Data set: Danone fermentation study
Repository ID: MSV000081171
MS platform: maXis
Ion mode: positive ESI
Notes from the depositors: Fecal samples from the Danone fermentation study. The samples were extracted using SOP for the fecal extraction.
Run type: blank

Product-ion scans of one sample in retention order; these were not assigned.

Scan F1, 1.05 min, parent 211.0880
high (over 30%)	149.0609
mid (10 to 30%)	150.0653, 105.0339
low (up to 10%)	196.1335, 195.1262, 193.1866, 182.0552, 181.9564, 176.0194, 175.1434, 175.0960, 171.0367, 163.1514, 156.9974, 151.1041, 125.0952, 105.0140, 97.9952, 89.0580, 85.0655, 83.0876, 77.0360

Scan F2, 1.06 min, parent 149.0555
high (over 30%)	105.0328
low (up to 10%)	139.9568, 121.0296, 120.0781, 105.8968, 77.0399

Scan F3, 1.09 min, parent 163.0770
high (over 30%)	163.0758, 105.0343
mid (10 to 30%)	129.1351, 96.9966
low (up to 10%)	135.0250, 107.0687, 100.9854, 97.9866, 77.0393

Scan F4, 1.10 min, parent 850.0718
high (over 30%)	808.0012
mid (10 to 30%)	809.0011, 675.9769, 563.9613, 245.9379
low (up to 10%)	811.0276, 809.9920, 765.9443, 712.5756, 655.9745, 612.7399, 543.9674, 535.0308, 523.9619, 361.0103, 339.9536, 271.9325, 266.9254, 243.9397, 232.9155, 212.9100, 185.9497

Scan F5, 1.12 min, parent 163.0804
high (over 30%)	163.0766, 105.0331
low (up to 10%)	106.0346, 104.9863, 98.9864, 95.0485, 80.9411

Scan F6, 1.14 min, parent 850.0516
high (over 30%)	808.0014
mid (10 to 30%)	850.0466, 809.0120, 675.9857
low (up to 10%)	807.9062, 807.8124, 806.9664, 803.0333, 627.9586, 575.3141, 563.9652, 471.9668, 434.7859, 431.9551, 391.9318, 337.9319, 319.9351, 267.9419, 248.9214, 247.9272, 234.9604, 174.0586

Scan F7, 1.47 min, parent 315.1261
high (over 30%)	315.1225, 233.0784, 163.0749, 149.0597
mid (10 to 30%)	211.0959, 173.0782
low (up to 10%)	261.1089, 217.1046, 171.0650, 164.0793, 159.9688, 158.1528, 151.0964, 150.0622, 131.9725, 131.0315, 130.1602, 130.0867, 129.0526, 127.0387, 113.9631, 105.0336

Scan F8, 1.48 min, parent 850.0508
high (over 30%)	850.0505, 808.0029
mid (10 to 30%)	808.9996
low (up to 10%)	807.9055, 765.9480, 721.2831, 675.9771, 655.9686, 563.9695, 537.3549, 503.9687, 482.9874, 453.9502, 359.9500, 319.9298, 318.9467, 315.9516, 299.9260, 254.9715, 227.9178, 159.0637, 155.9815

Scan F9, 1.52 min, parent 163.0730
high (over 30%)	163.0767, 105.0332
low (up to 10%)	145.0772, 139.9941, 130.0671, 121.0262, 116.9872

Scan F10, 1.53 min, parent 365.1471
high (over 30%)	363.2483, 149.0226
mid (10 to 30%)	363.2798, 363.1329, 359.2332, 344.9530, 291.1338, 275.7048, 272.0282, 258.0600, 249.0338, 245.0841, 243.0766, 233.0086, 209.1064, 207.0340, 187.8740, 175.0380, 135.1156, 127.1538, 117.0931, 85.0994

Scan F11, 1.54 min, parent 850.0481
high (over 30%)	807.9985
mid (10 to 30%)	850.0381, 808.9900, 675.9850
low (up to 10%)	809.9981, 745.7599, 693.9788, 671.5085, 655.9780, 644.7251, 636.9904, 586.9501, 579.5499, 563.9592, 544.9403, 541.9311, 480.9674, 451.9497, 328.9785, 319.9314, 245.9410, 185.9485

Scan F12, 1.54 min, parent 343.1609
high (over 30%)	163.0761
mid (10 to 30%)	164.0794, 105.0345
low (up to 10%)	341.2730, 341.1736, 338.9659, 338.9322, 324.9985, 321.0021, 281.2004, 251.0923, 251.0226, 183.0377, 113.1326, 98.9799, 84.0807, 79.0494

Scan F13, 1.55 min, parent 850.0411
high (over 30%)	850.0457, 808.0006
mid (10 to 30%)	809.0137, 675.9783
low (up to 10%)	810.0117, 807.8627, 805.7175, 693.9758, 676.9992, 655.9674, 563.9800, 543.9644, 541.2102, 438.8324, 352.8630, 348.9755, 347.9925, 319.9309, 276.9679, 246.9205, 245.9349, 244.9344

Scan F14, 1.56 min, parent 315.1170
high (over 30%)	149.0594
mid (10 to 30%)	150.0632, 105.0331

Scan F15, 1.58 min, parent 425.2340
high (over 30%)	414.8694, 383.2002, 381.1969, 368.9455, 365.2029, 349.8546, 339.2796, 305.1855, 302.9662, 281.1312, 241.0598, 230.0247, 90.9735

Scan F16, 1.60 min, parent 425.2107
high (over 30%)	425.2140
mid (10 to 30%)	308.0922, 281.1438, 136.9372
low (up to 10%)	423.2041, 392.3872, 385.2354, 383.2039, 378.2221, 318.8983, 313.1042, 311.0883, 309.1392, 299.1146, 260.1447, 231.9119, 210.8958, 198.9986, 181.0073, 165.9748, 160.0278, 157.0168

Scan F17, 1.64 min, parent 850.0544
high (over 30%)	807.9984
mid (10 to 30%)	850.0474, 809.0009, 563.9686
low (up to 10%)	810.0004, 807.8817, 744.0281, 675.9858, 675.9536, 663.8629, 559.7034, 543.9561, 511.0493, 503.9613, 451.9592, 443.9977, 376.8727, 357.9429, 336.9255, 299.9268, 249.9073, 216.9672

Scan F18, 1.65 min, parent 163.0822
high (over 30%)	105.0341
mid (10 to 30%)	136.0761, 107.0396, 100.9867
low (up to 10%)	137.8994, 98.0568

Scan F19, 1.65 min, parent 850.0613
high (over 30%)	850.0496, 807.9984
mid (10 to 30%)	809.0031
low (up to 10%)	809.9987, 807.9164, 765.9480, 676.9821, 675.9755, 612.4578, 599.7162, 564.9727, 563.9857, 543.9583, 451.9574, 444.8644, 431.9399, 412.8809, 319.9349, 299.9243, 249.8944, 245.9368, 233.0825

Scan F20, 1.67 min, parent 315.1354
high (over 30%)	149.0593
mid (10 to 30%)	150.0626, 105.0322
low (up to 10%)	149.0269

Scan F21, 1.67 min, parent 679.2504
high (over 30%)	365.1363, 337.1033
mid (10 to 30%)	640.0019, 598.9506, 597.9294, 444.0377, 400.1944, 366.1436, 339.1059, 338.0949, 259.9158, 196.9482
low (up to 10%)	637.5497, 548.9726, 517.0289, 511.4677, 492.1147, 448.0424, 340.0328, 337.1744, 337.0482, 187.0570

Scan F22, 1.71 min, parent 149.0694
high (over 30%)	105.0324
low (up to 10%)	137.0662, 134.0927, 121.0282, 95.0448

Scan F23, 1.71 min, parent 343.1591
high (over 30%)	163.0752
mid (10 to 30%)	164.0777, 105.0325
low (up to 10%)	341.0591, 331.2237, 325.3012, 285.2753, 283.0280, 263.0902, 260.9171, 257.0457, 239.0390, 238.0232, 226.9993, 215.0204, 179.9942, 165.0206, 155.0289, 153.0144, 106.0384, 98.9746, 81.0312

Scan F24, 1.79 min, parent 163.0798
high (over 30%)	105.0339
mid (10 to 30%)	131.9738, 105.0092, 100.9876, 93.0709, 77.0353

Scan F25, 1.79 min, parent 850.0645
high (over 30%)	808.0004
mid (10 to 30%)	809.0109, 254.9699
low (up to 10%)	810.0060, 807.8954, 807.3568, 765.9302, 744.8893, 709.7940, 675.7534, 655.9576, 595.3099, 563.9808, 563.9120, 543.9705, 471.9604, 319.9387, 245.9355, 236.9588, 229.9514, 228.9080, 182.9752

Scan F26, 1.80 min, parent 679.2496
high (over 30%)	366.1365, 365.1407, 337.1037
mid (10 to 30%)	597.9420, 338.1122
low (up to 10%)	668.7087, 611.9818, 574.9467, 542.7922, 500.8885, 498.9334, 470.8076, 429.9430, 419.8911, 375.0882, 367.1523, 321.1223, 285.0307, 279.0925, 205.0855, 201.0665, 106.0377

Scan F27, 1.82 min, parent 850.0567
high (over 30%)	808.0010
mid (10 to 30%)	850.0487, 809.0001, 675.9631
low (up to 10%)	809.9919, 808.4084, 807.9058, 807.8501, 807.7903, 693.9816, 654.9251, 574.0049, 438.8084, 328.9830, 327.9015, 319.9341, 258.9608, 245.9349, 244.9293, 241.9502, 187.9549, 132.9904

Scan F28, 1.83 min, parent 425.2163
high (over 30%)	425.2123
mid (10 to 30%)	384.0842, 378.1049, 365.1407, 364.0606, 158.9305
low (up to 10%)	407.9774, 393.2018, 374.0063, 367.1794, 365.2022, 343.1290, 332.8925, 331.1974, 326.0622, 313.2051, 285.9130, 281.1477, 251.1481, 233.0734, 177.0340, 113.0223

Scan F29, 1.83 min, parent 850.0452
high (over 30%)	850.0445, 808.0068
mid (10 to 30%)	809.0012, 675.9783
low (up to 10%)	807.8991, 794.5096, 765.9870, 765.9450, 655.9879, 635.9604, 563.9647, 452.9371, 451.9579, 431.9531, 393.0008, 319.9376, 250.9241, 248.9330, 245.9297, 230.9273, 187.9395, 175.9883

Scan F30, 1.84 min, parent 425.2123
high (over 30%)	425.2158
mid (10 to 30%)	365.2009, 294.9598, 283.0907, 97.1012
low (up to 10%)	422.9479, 395.0152, 368.2023, 367.1485, 366.2098, 359.8848, 292.1058, 285.0626, 281.1332, 274.9865, 267.1728, 239.0604, 228.9240, 175.0250, 134.9791

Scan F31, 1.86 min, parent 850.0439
high (over 30%)	808.0059
mid (10 to 30%)	850.0529, 809.0096, 175.9887
low (up to 10%)	847.7232, 808.1467, 765.9584, 720.1992, 698.8387, 691.2936, 676.9920, 675.9872, 655.9711, 613.4296, 543.9599, 528.2213, 359.9471, 339.9518, 328.0069, 320.9247, 235.1432, 191.0202

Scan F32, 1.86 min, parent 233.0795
high (over 30%)	233.0805
mid (10 to 30%)	217.1081
low (up to 10%)	220.9515, 218.0780, 215.0225, 197.0122, 191.1311, 179.1382, 171.9300, 170.8812, 163.0029, 161.0018, 155.0665, 149.0146, 131.0852, 105.0341

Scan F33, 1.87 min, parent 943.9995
high (over 30%)	943.9869
mid (10 to 30%)	686.8251, 522.6641, 470.2803
low (up to 10%)	894.4125, 852.8521, 822.7925, 820.2487, 766.0439, 726.3524, 712.9202, 625.2914, 618.8229, 589.7784, 571.8652, 538.9273, 439.8404, 339.8819, 251.9613, 247.9388, 247.1269, 162.0517

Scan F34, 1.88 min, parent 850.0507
high (over 30%)	850.0493, 808.0001
mid (10 to 30%)	809.0015
low (up to 10%)	724.8310, 698.9816, 692.5748, 675.9730, 655.4887, 638.9130, 631.2165, 563.9661, 523.9564, 471.9665, 406.9282, 368.9934, 340.8659, 339.9092, 319.9275, 245.9370, 228.8707, 154.9967, 80.9510

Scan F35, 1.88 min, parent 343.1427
high (over 30%)	163.0759
mid (10 to 30%)	164.0780, 105.0335
low (up to 10%)	326.8803, 325.2129, 319.1078, 292.1888, 280.9464, 280.0726, 265.1429, 235.0519, 233.9140, 182.9904, 175.1458, 175.0184, 161.0103, 133.0101, 106.0354, 95.0452, 89.0589, 86.0948, 84.9576

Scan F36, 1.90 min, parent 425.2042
high (over 30%)	423.2167, 422.3677, 396.1330, 393.2336, 365.1915, 362.9254, 349.9828, 349.2252, 316.0845, 302.1713, 287.0038, 281.1320, 255.0291, 252.1243, 246.9892, 216.8907, 200.0028, 190.9521, 179.0016, 134.9843, 115.0776, 105.0307

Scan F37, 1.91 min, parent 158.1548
high (over 30%)	158.1545
mid (10 to 30%)	139.0393, 125.0055, 102.0904
low (up to 10%)	152.9701, 125.0281, 117.9605, 117.0232, 116.9759

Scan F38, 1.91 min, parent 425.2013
high (over 30%)	419.2218, 412.7938, 395.1177, 383.2036, 377.0308, 365.1883, 350.2491, 345.9009, 337.1139, 327.1457, 313.2019, 313.1330, 311.1205, 282.9543, 281.1344, 225.2548, 181.9940, 175.1389, 173.0155, 145.0209, 134.9948, 97.1005

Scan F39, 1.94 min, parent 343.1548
high (over 30%)	163.0744
mid (10 to 30%)	164.0768, 105.0320
low (up to 10%)	327.2028, 301.1656, 300.0896, 280.8978, 244.9548, 235.0438, 233.0822, 221.0022, 200.0499, 168.9430, 163.0342, 141.1290, 111.9490, 86.9781, 75.0463

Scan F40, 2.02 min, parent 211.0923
high (over 30%)	149.0593, 105.0335
mid (10 to 30%)	195.1169
low (up to 10%)	200.0989, 190.1158, 187.0045, 175.1070, 170.0984, 165.0924, 154.1334, 153.0901, 152.9530, 149.0310, 117.9347, 106.0357, 99.1140, 99.0799, 87.0500, 84.0430

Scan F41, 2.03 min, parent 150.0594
high (over 30%)	150.0607, 106.0350, 105.0322
mid (10 to 30%)	110.0074, 108.9883, 96.0544, 89.0595, 89.0399, 88.0148

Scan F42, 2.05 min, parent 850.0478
high (over 30%)	808.0029
mid (10 to 30%)	850.0558, 808.9962
low (up to 10%)	811.0009, 810.0205, 793.1879, 765.9379, 734.5750, 706.4662, 675.9805, 655.9636, 621.7960, 583.9686, 543.9568, 480.7016, 479.9876, 451.9515, 319.9398, 246.9254, 234.9601, 206.0536, 176.9713

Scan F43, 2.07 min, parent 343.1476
high (over 30%)	163.0764, 105.0332
mid (10 to 30%)	164.0776
low (up to 10%)	341.1525, 312.8763, 299.0787, 276.9993, 269.1848, 215.0279, 210.1368, 204.9311, 204.0623, 181.0350, 167.0662, 163.0165, 158.0158, 106.0344, 105.1088

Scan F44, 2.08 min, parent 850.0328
high (over 30%)	807.9957
mid (10 to 30%)	809.0118, 675.9751, 655.9895
low (up to 10%)	792.7285, 695.9937, 680.2035, 622.6654, 587.6827, 584.9011, 583.9868, 451.9400, 339.8997, 319.9299, 317.9457, 299.9320, 296.9864, 248.9151, 243.9360, 235.9473, 233.0838, 129.0519

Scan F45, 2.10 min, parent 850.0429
high (over 30%)	808.0012
mid (10 to 30%)	850.0379, 809.0023, 675.9766
low (up to 10%)	809.9902, 808.9022, 807.8935, 765.9551, 702.7225, 676.9702, 635.4398, 586.8243, 566.3403, 563.9651, 466.2403, 460.9831, 431.9460, 408.9890, 359.9442, 238.9603, 236.9558, 185.9510

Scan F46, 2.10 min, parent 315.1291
high (over 30%)	149.0597
mid (10 to 30%)	150.0610, 105.0323
low (up to 10%)	149.0147

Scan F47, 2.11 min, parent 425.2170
high (over 30%)	425.2132
mid (10 to 30%)	365.1896
low (up to 10%)	419.2124, 381.9606, 366.2024, 331.1762, 330.1479, 297.2396, 281.1313, 250.9277, 212.9376, 203.0365, 184.9905, 136.9059, 110.9748

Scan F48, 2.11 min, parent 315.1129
high (over 30%)	149.0589
mid (10 to 30%)	150.0643, 105.0337

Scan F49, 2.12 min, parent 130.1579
high (over 30%)	130.1594
mid (10 to 30%)	84.0795
low (up to 10%)	114.0771, 112.9908, 112.0810, 101.9544, 88.0459

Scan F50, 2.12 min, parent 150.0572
high (over 30%)	105.0324
mid (10 to 30%)	126.0045, 122.0160, 89.0595
low (up to 10%)	144.9828, 132.0010, 130.9639, 129.0221, 126.9730

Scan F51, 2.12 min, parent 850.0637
high (over 30%)	809.0040, 807.9951
mid (10 to 30%)	676.0051, 245.9402
low (up to 10%)	810.0066, 602.7125, 594.9132, 564.0027, 563.9653, 555.2899, 543.9675, 524.9568, 523.9468, 431.9643, 379.0038, 359.9418, 356.9028, 319.9432, 318.9379, 309.9530, 248.9131, 228.9087

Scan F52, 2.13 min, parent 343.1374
high (over 30%)	163.0758, 105.0329
mid (10 to 30%)	164.0810
low (up to 10%)	341.0382, 324.3450, 299.1836, 283.0899, 269.1570, 269.0753, 263.0460, 258.0279, 240.9986, 237.1435, 235.0892, 214.1196, 207.0558, 190.1251, 173.9535, 173.0968, 119.0506, 83.0854, 78.0425

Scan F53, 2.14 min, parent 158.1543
high (over 30%)	158.1538
mid (10 to 30%)	125.0038, 106.9919
low (up to 10%)	153.9468, 142.1123, 141.0932, 135.0190, 134.0520, 123.0794, 116.9661, 115.9665, 115.0521, 114.9490, 98.0583, 78.9954

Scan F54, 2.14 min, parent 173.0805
high (over 30%)	173.0786
mid (10 to 30%)	150.0151, 132.0032
low (up to 10%)	149.9443, 139.9882, 135.0238, 130.0596, 113.9616, 113.0277, 97.9906, 96.9824, 95.0267, 84.9556, 84.0794

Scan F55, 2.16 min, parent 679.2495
high (over 30%)	365.1345, 337.1061
mid (10 to 30%)	599.9371, 366.1454
low (up to 10%)	597.9611, 572.5999, 533.8403, 514.8982, 509.7863, 471.1032, 465.9792, 445.9084, 371.9176, 369.7122, 368.0129, 338.1109, 284.9903, 243.0914, 223.9467, 216.9510, 118.0622, 77.9655

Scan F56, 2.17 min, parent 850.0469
high (over 30%)	808.0009
mid (10 to 30%)	850.0466, 808.9992, 807.9205, 675.9896
low (up to 10%)	808.9157, 765.9592, 583.9763, 563.9697, 523.9611, 518.5660, 501.0219, 471.9546, 359.9431, 336.8252, 319.9383, 281.9422, 269.9361, 268.9237, 246.9226, 245.9330, 227.9279

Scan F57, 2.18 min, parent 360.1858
high (over 30%)	163.0759
mid (10 to 30%)	164.0807, 105.0326
low (up to 10%)	185.0816, 163.0314, 106.0397

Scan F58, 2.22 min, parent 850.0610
high (over 30%)	808.0012
mid (10 to 30%)	808.9922
low (up to 10%)	807.8752, 765.9760, 675.9836, 614.9314, 595.3790, 588.3558, 564.9648, 563.9630, 523.7226, 435.0930, 411.9337, 359.9515, 319.9348, 299.9017, 290.9531, 266.9484, 245.9378, 244.9311, 166.0230, 162.0354

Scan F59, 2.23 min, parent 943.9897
high (over 30%)	943.9890
mid (10 to 30%)	348.0140
low (up to 10%)	941.8333, 909.7438, 836.3494, 829.9958, 820.0756, 786.1489, 782.6754, 779.0021, 615.9347, 589.3654, 563.9530, 552.8311, 462.8145, 425.0296, 417.4673, 333.2011, 283.9048, 270.9332, 233.0762, 182.0829

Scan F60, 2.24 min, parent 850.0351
high (over 30%)	808.0007
mid (10 to 30%)	850.0478, 809.0009, 675.9799
low (up to 10%)	810.0035, 807.7131, 806.9677, 701.7652, 676.9821, 655.9726, 563.9537, 562.7551, 548.0348, 544.9608, 543.9365, 460.9842, 451.9558, 449.9478, 441.9118, 411.9322, 306.8335, 245.9376

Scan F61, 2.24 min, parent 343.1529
high (over 30%)	163.0755, 105.0331
mid (10 to 30%)	164.0810
low (up to 10%)	341.2203, 336.9743, 323.2227, 303.1866, 285.0690, 283.0263, 264.0135, 236.9282, 220.0171, 192.9987, 165.0837, 154.9491, 149.0135, 141.1762, 133.0819, 133.0636, 130.0931, 119.9402, 95.0480

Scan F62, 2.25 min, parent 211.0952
high (over 30%)	149.0599
mid (10 to 30%)	133.0987, 105.0307
low (up to 10%)	211.0913, 197.0135, 184.0777, 178.1127, 175.0952, 167.0276, 153.0238, 130.9294, 105.0036, 97.9895, 80.0575, 77.0333

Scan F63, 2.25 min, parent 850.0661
high (over 30%)	808.0037
mid (10 to 30%)	809.0083, 675.9761
low (up to 10%)	765.9650, 760.1530, 676.9797, 670.4788, 638.7995, 637.2878, 635.9774, 583.9606, 580.7567, 563.9614, 458.9655, 451.9559, 379.0681, 351.9217, 340.9224, 319.9396, 299.9262, 264.9383, 245.9355
